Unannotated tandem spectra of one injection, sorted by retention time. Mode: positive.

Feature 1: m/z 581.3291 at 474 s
peak_mz: [223.028, 305.135, 453.219, 525.256, 526.270, 561.478, 575.365, 575.878, 577.395, 578.393, 579.393, 579.443, 579.669, 581.331]
y: [12, 9, 7, 9, 8, 8, 8, 9, 8, 22, 22, 9, 10, 100]

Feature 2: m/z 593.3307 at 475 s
peak_mz: [137.134, 257.030, 279.227, 327.331, 421.345, 463.198, 475.382, 537.268, 538.273, 582.375, 590.397, 590.476, 591.370, 593.329]
y: [4, 9, 4, 4, 4, 4, 4, 12, 6, 4, 3, 4, 10, 100]

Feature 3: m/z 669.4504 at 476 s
peak_mz: [101.072, 227.126, 233.042, 278.984, 335.052, 357.264, 401.157, 407.205, 665.429, 666.441, 666.502, 667.452, 667.508, 669.451]
y: [8, 10, 11, 9, 9, 10, 9, 10, 18, 31, 12, 23, 29, 100]

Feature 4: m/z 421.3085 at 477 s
peak_mz: [87.025, 95.079, 99.114, 133.066, 133.087, 159.115, 180.989, 191.143, 219.170, 285.227, 311.118, 325.203, 419.264, 421.305]
y: [8, 11, 10, 9, 14, 9, 33, 9, 8, 11, 8, 8, 15, 100]

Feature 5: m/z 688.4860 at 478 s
peak_mz: [85.097, 117.091, 141.015, 141.163, 151.002, 186.124, 233.170, 234.179, 313.237, 479.266, 497.274, 685.430, 685.481, 686.498]
y: [33, 100, 19, 29, 45, 23, 25, 23, 22, 34, 35, 32, 53, 32]

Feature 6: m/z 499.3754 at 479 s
peak_mz: [95.085, 139.043, 193.113, 257.029, 331.238, 381.288, 459.325, 460.325, 461.328, 496.532, 496.566, 497.365, 497.428, 499.375]
y: [3, 2, 3, 3, 2, 3, 28, 9, 3, 3, 6, 11, 2, 100]

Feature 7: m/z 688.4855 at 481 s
peak_mz: [81.031, 108.086, 117.091, 175.133, 186.125, 215.143, 233.171, 234.176, 244.165, 273.188, 302.710, 389.247, 505.335, 531.391]
y: [20, 19, 100, 45, 36, 18, 25, 18, 19, 18, 20, 19, 29, 14]

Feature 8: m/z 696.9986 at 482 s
peak_mz: [81.030, 99.080, 157.124, 175.130, 186.127, 215.142, 233.173, 273.188, 302.206, 447.294, 487.329, 688.482, 694.527, 696.994]
y: [50, 32, 28, 40, 30, 44, 37, 49, 34, 56, 27, 29, 34, 100]

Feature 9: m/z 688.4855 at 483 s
peak_mz: [81.031, 99.078, 117.090, 175.132, 186.124, 215.147, 233.172, 244.165, 273.189, 291.215, 447.297, 563.380, 621.416, 688.489]
y: [22, 19, 100, 38, 46, 38, 26, 48, 29, 18, 16, 23, 16, 29]

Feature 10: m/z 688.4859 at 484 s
peak_mz: [99.079, 101.094, 115.075, 117.090, 175.132, 186.124, 215.144, 233.174, 244.167, 273.182, 302.204, 389.251, 447.287, 563.380]
y: [42, 31, 25, 100, 74, 86, 66, 31, 72, 52, 23, 28, 24, 23]

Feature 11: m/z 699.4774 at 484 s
peak_mz: [117.089, 175.130, 233.177, 273.187, 302.205, 311.293, 389.251, 447.292, 563.382, 679.463, 688.983, 697.002, 697.497, 699.479]
y: [9, 2, 4, 4, 7, 7, 3, 5, 4, 4, 3, 9, 9, 100]

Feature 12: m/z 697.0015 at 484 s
peak_mz: [115.077, 117.089, 233.170, 244.167, 273.185, 302.204, 311.294, 389.254, 447.292, 506.338, 622.418, 688.991, 693.453, 697.006]
y: [27, 61, 25, 48, 54, 48, 50, 33, 34, 27, 34, 26, 27, 100]

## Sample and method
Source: Homo sapiens
Instrument: maXis
Run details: material: feces
Study: Danone fermentation study
Keywords: fecal, fermentation, fermented foods
Repository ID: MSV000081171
